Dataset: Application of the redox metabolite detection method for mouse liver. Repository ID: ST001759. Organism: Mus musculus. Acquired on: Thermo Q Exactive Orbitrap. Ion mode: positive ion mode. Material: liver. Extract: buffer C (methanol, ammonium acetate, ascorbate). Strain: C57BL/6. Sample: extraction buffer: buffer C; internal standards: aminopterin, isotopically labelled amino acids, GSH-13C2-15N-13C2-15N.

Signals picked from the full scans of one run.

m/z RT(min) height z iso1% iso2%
74.096 0.14 5.5e7 - - -
74.096 0.24 4.2e7 - - -
74.097 0.37 3.4e7 - - -
74.096 0.79 2.0e7 - - -
74.096 0.97 1.7e7 - - -
130.159 1.02 3.2e6 - - -
130.159 1.12 3.3e6 - - -
74.096 1.25 1.3e7 - - -
74.096 1.47 1.1e7 - - -
144.982 1.50 8.4e5 - - -
146.980 1.62 4.1e5 - - -
836.542 1.75 9.0e5 1 48 -
385.273 1.75 9.0e5 1 24 -
339.289 1.75 5.1e5 1 35 -
577.519 1.75 4.4e5 1 40 -
337.273 1.75 4.4e5 - - -
884.543 1.75 4.0e5 1 70 -
838.556 1.75 4.0e5 1 52 -
887.563 1.75 2.9e5 1 52 -
904.589 1.77 7.7e5 1 47 24
627.534 1.77 7.6e5 1 46 -
812.544 1.77 6.5e5 1 45 23
86.950 1.77 5.9e5 - - -
808.512 1.77 5.4e5 1 50 -
902.393 1.77 4.2e5 1 57 -
599.503 1.77 4.1e5 1 50 -
930.424 1.77 4.0e5 1 62 -
876.558 1.77 3.5e5 1 52 -
784.511 1.77 3.4e5 1 49 -
575.503 1.77 3.2e5 1 33 -
885.365 1.77 2.8e5 - - -
740.522 1.80 1.9e6 1 45 27
762.506 1.80 5.2e5 1 46 -
531.408 1.80 3.5e5 1 48 -
764.521 1.82 4.9e6 1 47 -
766.535 1.82 1.8e6 1 40 -
768.552 1.82 1.4e6 1 52 -
790.537 1.82 1.0e6 1 65 -
792.551 1.82 8.8e5 1 48 -
738.506 1.82 6.7e5 1 46 -
794.566 1.82 4.8e5 1 51 -
536.165 1.82 3.7e5 - - -
794.604 1.82 2.9e5 1 76 -
818.567 1.82 2.8e5 1 75 -
806.568 1.85 7.1e7 1 51 28
782.568 1.85 6.0e7 1 49 -
756.552 1.85 1.4e7 1 45 -
780.552 1.85 1.2e7 1 52 -
810.599 1.85 1.0e7 1 52 20
832.584 1.85 8.0e6 1 54 -
834.599 1.85 6.5e6 1 49 19
804.552 1.85 5.0e6 1 48 -
830.568 1.85 3.0e6 1 53 -
89.618 1.85 2.2e6 - - -
86.952 1.85 1.9e6 - - -
86.950 1.85 1.6e6 - - -
84.396 1.85 1.4e6 - - -
89.730 1.85 1.1e6 - - -
89.730 1.85 1.0e6 - - -
744.554 1.85 9.4e5 1 51 -
778.536 1.85 9.3e5 1 48 -
87.063 1.85 9.3e5 - - -
854.567 1.85 8.1e5 1 55 -
770.566 1.85 7.7e5 1 45 -
87.062 1.85 7.4e5 - - -
716.521 1.85 6.9e5 1 47 28
796.582 1.85 5.7e5 1 61 30
87.176 1.85 5.7e5 - - -
338.341 1.85 4.6e5 1 29 -
820.583 1.85 4.6e5 1 52 25
84.061 1.85 4.4e5 - - -
773.588 1.85 4.2e5 - - -
89.842 1.85 3.6e5 - - -
84.059 1.85 3.4e5 - - -
86.728 1.85 3.4e5 - - -
86.726 1.85 2.9e5 - - -
758.568 1.87 1.0e8 1 46 -
786.599 1.87 1.3e7 1 46 15
732.553 1.87 6.3e6 1 47 -
730.537 1.87 1.7e6 1 49 -
754.537 1.87 1.1e6 1 39 -
184.073 1.87 9.7e5 - - -
84.509 1.87 7.9e5 - - -
746.568 1.87 6.7e5 - - -
828.552 1.87 5.2e5 1 45 -
87.399 1.87 3.7e5 - - -
84.507 1.87 3.3e5 - - -
768.588 1.87 2.8e5 1 52 -
84.285 1.90 3.4e6 - - -
84.283 1.90 2.8e6 - - -
89.617 1.90 1.9e6 - - -
89.728 1.90 9.3e5 - - -
393.285 1.92 5.2e6 1 21 3
376.259 1.92 1.7e6 1 28 -
84.396 1.92 1.5e6 - - -
772.583 1.92 7.5e5 - - -
84.620 1.92 3.5e5 - - -
449.348 1.95 2.3e6 1 31 5
421.317 1.95 1.3e6 1 27 -
84.395 1.95 1.2e6 - - -
747.572 1.95 3.6e5 - - -
317.210 1.95 3.1e5 - - -
361.273 1.97 4.3e5 - - -
304.175 1.97 2.9e5 - - -
601.335 2.00 3.7e5 1 33 -
502.292 2.02 8.5e5 1 38 -
526.293 2.02 8.3e5 1 35 -
552.403 2.02 4.8e5 1 38 -
583.323 2.02 4.8e5 1 32 -
550.387 2.02 3.2e5 - - -
621.302 2.02 3.1e5 - - -
568.339 2.05 3.1e6 1 30 -
703.574 2.05 2.3e6 1 45 -
426.357 2.05 1.5e6 1 26 -
546.356 2.05 1.3e6 1 31 -
428.373 2.05 8.1e5 1 26 -
454.389 2.05 8.1e5 1 31 -
478.292 2.05 3.5e5 1 39 -
324.237 2.05 3.0e5 - - -
570.354 2.05 2.7e5 - - -
524.371 2.07 2.6e7 1 28 5
522.355 2.07 1.0e7 1 28 -
544.340 2.07 4.4e6 1 29 -
309.227 2.07 1.3e6 1 16 -
480.308 2.07 1.3e6 1 24 -
228.196 2.07 1.0e6 1 21 -
510.355 2.07 7.7e5 1 29 -
542.323 2.07 3.9e5 - - -
517.330 2.07 3.2e5 - - -
538.387 2.07 3.0e5 - - -
237.196 2.07 2.9e5 - - -
452.373 2.07 2.8e5 - - -
496.339 2.10 6.1e7 1 25 5
520.340 2.10 1.1e7 1 29 -
454.292 2.10 2.7e6 1 20 -
482.324 2.10 1.7e6 1 28 7
125.015 2.10 1.5e6 - - -
400.342 2.10 1.1e6 1 26 -
464.282 2.10 6.0e5 1 35 -
500.304 2.10 4.3e5 1 27 -
326.253 2.10 2.9e5 - - -
74.096 2.12 7.6e6 - - -
252.078 2.12 5.8e5 - - -
398.326 2.12 3.6e5 - - -
494.324 2.15 1.5e6 1 26 -
424.342 2.15 3.5e5 - - -
482.294 2.15 2.8e5 - - -
414.131 2.17 1.1e6 1 23 43
518.322 2.17 1.1e6 1 26 -
251.185 2.17 5.8e5 - - -
240.083 2.17 4.0e5 - - -
238.099 2.20 2.9e8 1 14 33
235.090 2.20 1.8e6 1 15 -
220.089 2.20 1.2e6 1 18 31
75.100 2.20 3.8e5 - - -
241.094 2.20 3.5e5 - - -
239.097 2.22 1.1e6 - - -
226.180 2.22 6.9e5 - - -
531.310 2.22 4.7e5 1 40 -
216.195 2.22 3.8e5 - - -
597.365 2.22 3.6e5 1 26 -
244.190 2.25 5.2e5 - - -
300.289 2.25 4.0e5 - - -
115.054 2.25 3.7e5 - - -
74.097 2.27 6.4e6 - - -
533.326 2.27 2.7e6 1 32 -
498.289 2.27 7.5e5 1 31 -
224.084 2.30 1.2e8 1 13 32
207.057 2.30 2.0e7 1 13 31
125.015 2.30 8.8e6 1 7 30
179.062 2.30 4.6e6 1 12 31
222.068 2.30 1.1e6 1 14 50
480.278 2.30 9.2e5 1 28 -
206.073 2.30 6.4e5 - - -
163.031 2.30 5.4e5 - - -
343.295 2.30 5.0e5 - - -
166.042 2.30 4.2e5 - - -
165.010 2.30 3.1e5 - - -
84.509 2.30 3.0e5 - - -
400.115 2.32 1.6e6 1 20 32
516.299 2.32 1.0e6 1 23 -
226.076 2.32 4.8e5 1 27 -
225.081 2.32 4.5e5 - - -
462.267 2.32 2.7e5 - - -
223.052 2.35 8.5e5 1 19 36
189.046 2.35 4.1e5 - - -
413.147 2.35 3.9e5 - - -
135.102 2.37 2.0e6 1 9 -
253.100 2.37 1.4e6 - - -
254.094 2.39 6.5e6 1 15 29
251.085 2.39 3.6e5 - - -
619.163 2.42 3.9e5 1 46 -
230.139 2.42 3.5e5 - - -
235.099 2.42 3.3e5 - - -
416.110 2.44 5.3e6 1 19 33
430.126 2.44 1.2e6 1 18 26
192.159 2.44 6.0e5 - - -
314.232 2.44 6.0e5 - - -
181.079 2.44 3.0e5 - - -
231.170 2.44 2.8e5 - - -
414.131 2.47 1.2e6 1 23 28
288.217 2.47 9.0e5 1 19 -
239.148 2.47 5.0e5 - - -
239.139 2.47 3.8e5 - - -
205.041 2.47 3.2e5 - - -
240.078 2.54 1.2e7 1 13 33
195.057 2.54 4.0e5 - - -
209.073 2.54 3.6e5 1 15 33
237.105 2.57 2.4e6 - - -
195.123 2.57 1.3e6 1 10 -
221.102 2.59 3.6e5 - - -
221.111 2.64 4.6e7 1 13 5
222.109 2.64 3.5e5 - - -
242.094 2.67 3.4e5 1 16 35
252.078 2.67 3.2e5 - - -
238.063 2.77 1.0e6 1 15 32
74.097 2.82 5.3e6 - - -
170.045 2.87 9.9e5 1 8 -
168.123 2.87 2.7e5 - - -
151.097 2.89 1.2e6 1 7 -
188.055 2.89 5.6e5 1 8 -
432.123 2.89 3.1e5 - - -
130.086 2.89 2.9e5 - - -
260.185 2.92 2.1e6 1 14 -
400.116 2.97 1.3e6 1 19 30
430.126 2.97 9.2e5 1 21 -
316.212 2.99 3.1e5 1 20 -
74.096 3.02 5.2e6 - - -
130.159 3.17 1.4e6 - - -
311.164 3.17 4.0e5 1 24 -
436.342 3.17 3.4e5 - - -
123.055 3.22 1.9e8 1 0 -
124.059 3.22 1.3e7 1 3 -
79.042 3.22 2.9e5 - - -
416.111 3.24 2.1e6 1 19 34
148.043 3.24 4.2e5 - - -
438.093 3.24 2.9e5 1 26 34
154.050 3.27 3.4e5 - - -
123.091 3.27 2.9e5 - - -
153.066 3.29 1.6e6 1 9 -
246.170 3.32 2.1e6 1 12 -
250.093 3.34 1.2e7 1 10 1
136.062 3.37 4.0e5 - - -
139.050 3.52 3.1e5 - - -
121.040 3.55 3.5e5 - - -
231.072 3.57 4.3e5 1 13 -
239.175 3.57 2.9e5 1 19 -
188.067 3.57 2.8e5 - - -
413.138 3.65 5.8e5 1 18 -
128.954 3.65 3.6e5 - - -
232.154 3.85 1.2e7 1 12 1
150.113 3.90 4.8e5 - - -
172.097 4.00 3.0e5 - - -
276.180 4.12 4.5e5 1 15 -
251.077 4.15 3.2e5 1 15 -
137.046 4.17 2.9e5 - - -
217.118 4.25 4.3e5 1 11 -
180.087 4.25 2.7e5 - - -
220.118 4.30 2.1e6 1 10 -
136.062 4.53 3.1e6 1 7 -
289.055 4.53 2.8e5 1 13 -
114.066 4.75 1.9e6 1 4 -
218.139 4.78 1.0e7 1 11 1
416.110 4.78 4.5e5 1 20 35
166.086 4.80 9.4e6 - - -
141.066 4.80 1.4e6 1 7 -
129.105 4.85 4.1e5 - - -
166.086 4.90 1.2e7 1 10 -
120.081 4.90 7.3e6 1 9 -
413.137 4.90 8.3e5 1 20 -
234.077 4.90 3.9e5 - - -
176.113 4.93 9.3e5 - - -
158.118 4.95 6.9e6 1 9 -
289.040 4.98 2.9e5 - - -
276.180 5.03 9.4e5 1 15 -
252.053 5.05 4.2e5 1 12 -
159.028 5.13 2.1e6 - - -
137.046 5.23 1.9e7 1 6 -
148.060 5.23 2.1e6 1 6 -
120.066 5.23 3.2e5 - - -
138.043 5.23 2.8e5 - - -
182.104 5.25 6.5e5 1 9 -
159.028 5.28 2.9e6 1 6 -
175.002 5.28 3.1e5 - - -
295.066 5.30 3.8e5 - - -
132.102 5.45 3.6e6 - - -
144.102 5.50 1.5e7 1 8 -
130.159 5.53 1.3e6 - - -
262.165 5.55 7.2e5 1 13 -
132.102 5.61 5.8e6 1 6 -
114.091 5.61 8.6e5 - - -
86.096 5.63 1.6e6 1 6 -
130.159 5.63 1.3e6 - - -
238.099 5.78 4.8e5 - - -
224.084 5.78 2.9e5 - - -
114.091 5.83 9.5e5 - - -
162.076 5.86 1.3e6 1 7 -
138.049 5.86 1.2e6 - - -
204.115 5.86 7.5e5 - - -
202.119 5.86 3.2e5 - - -
198.087 5.88 5.3e6 1 9 -
362.217 5.88 4.5e5 1 29 -
205.121 5.88 3.0e5 - - -
204.123 5.91 1.1e8 1 10 1
74.096 5.91 3.3e6 - - -
219.097 5.91 1.1e6 1 9 -
314.146 5.91 5.9e5 1 15 -
85.028 5.91 5.1e5 - - -
432.087 5.91 3.8e5 - - -
132.102 5.93 3.7e6 - - -
410.105 5.93 1.1e6 1 14 8
137.046 5.95 2.8e7 1 6 -
269.088 5.95 7.5e6 1 11 2
141.066 5.95 1.4e6 1 7 -
537.168 5.95 3.3e5 - - -
332.096 5.95 3.2e5 - - -
291.070 5.98 9.9e6 1 11 2
559.151 5.98 1.9e6 1 26 5
321.202 5.98 6.3e5 1 23 -
313.052 5.98 3.9e5 - - -
118.078 5.98 3.8e5 - - -
130.086 5.98 3.5e5 - - -
132.102 6.00 4.1e6 - - -
307.044 6.00 2.2e6 1 12 9
150.058 6.00 1.9e6 - - -
138.043 6.00 4.6e5 - - -
359.103 6.00 3.4e5 - - -
139.119 6.03 4.4e5 - - -
118.091 6.05 2.3e6 1 10 67
118.072 6.05 3.5e5 - - -
257.147 6.08 1.1e6 1 14 -
118.086 6.10 3.6e8 1 0 -
119.090 6.10 2.0e7 1 3 -
235.165 6.10 3.5e6 1 10 -
140.068 6.10 4.0e5 - - -
189.074 6.13 3.8e5 - - -
130.050 6.15 2.5e6 - - -
118.090 6.15 1.6e6 - - -
133.032 6.15 7.6e5 - - -
150.058 6.18 3.2e6 1 6 5
118.083 6.20 1.3e6 - - -
156.072 6.20 4.9e5 - - -
129.066 6.20 3.2e5 - - -
189.087 6.23 5.8e6 1 8 -
188.071 6.23 2.6e6 - - -
205.097 6.23 2.3e6 1 14 -
211.069 6.23 1.5e6 1 8 -
130.050 6.25 2.7e6 1 6 -
172.060 6.25 1.2e6 1 10 -
248.149 6.28 8.6e6 1 11 1
114.091 6.28 8.4e5 - - -
139.050 6.35 3.6e5 - - -
74.096 6.38 3.8e6 - - -
138.055 6.50 1.1e7 1 7 -
157.061 6.55 4.2e6 1 7 1
104.071 6.65 9.0e5 - - -
261.144 6.76 3.2e5 1 11 -
204.134 6.81 9.3e5 1 11 -
170.092 6.88 1.1e6 - - -
148.097 6.88 4.1e5 1 8 -
104.071 6.91 3.8e6 1 5 -
304.102 6.91 3.1e5 - - -
127.050 6.91 3.0e5 1 8 -
74.097 7.03 4.3e6 - - -
302.160 7.03 3.7e5 1 18 -
304.175 7.06 4.0e6 1 14 2
170.093 7.06 2.1e6 1 7 -
368.094 7.06 5.3e5 1 13 8
128.954 7.06 3.7e5 - - -
130.086 7.08 1.1e6 1 7 -
72.081 7.08 7.8e5 1 5 -
120.066 7.08 3.8e5 - - -
124.087 7.08 2.8e5 1 10 -
306.081 7.16 2.9e5 1 14 -
284.099 7.18 3.0e5 1 10 -
74.096 7.21 5.0e6 - - -
786.164 7.26 1.0e6 1 31 9
166.072 7.31 6.0e5 1 8 -
240.109 7.36 6.5e5 1 7 -
332.095 7.36 3.2e5 1 14 -
122.084 7.41 1.4e6 - - -
117.074 7.41 1.1e6 1 2 -
114.091 7.41 7.6e5 - - -
116.071 7.43 1.7e7 1 0 1
133.061 7.46 6.9e5 1 6 -
115.050 7.46 5.1e5 - - -
291.105 7.46 4.4e5 1 16 -
70.065 7.46 3.8e5 - - -
139.123 7.46 3.1e5 - - -
74.096 7.48 5.9e6 - - -
182.081 7.48 4.1e6 1 10 -
160.097 7.48 1.2e6 1 9 -
307.065 7.48 1.1e6 1 10 -
165.055 7.48 1.0e6 1 11 -
136.076 7.48 7.7e5 1 11 -
123.044 7.48 3.5e5 - - -
153.041 7.51 1.1e6 1 5 31
192.108 7.51 4.1e5 - - -
330.141 7.51 3.1e5 1 13 -
74.097 7.53 5.8e6 - - -
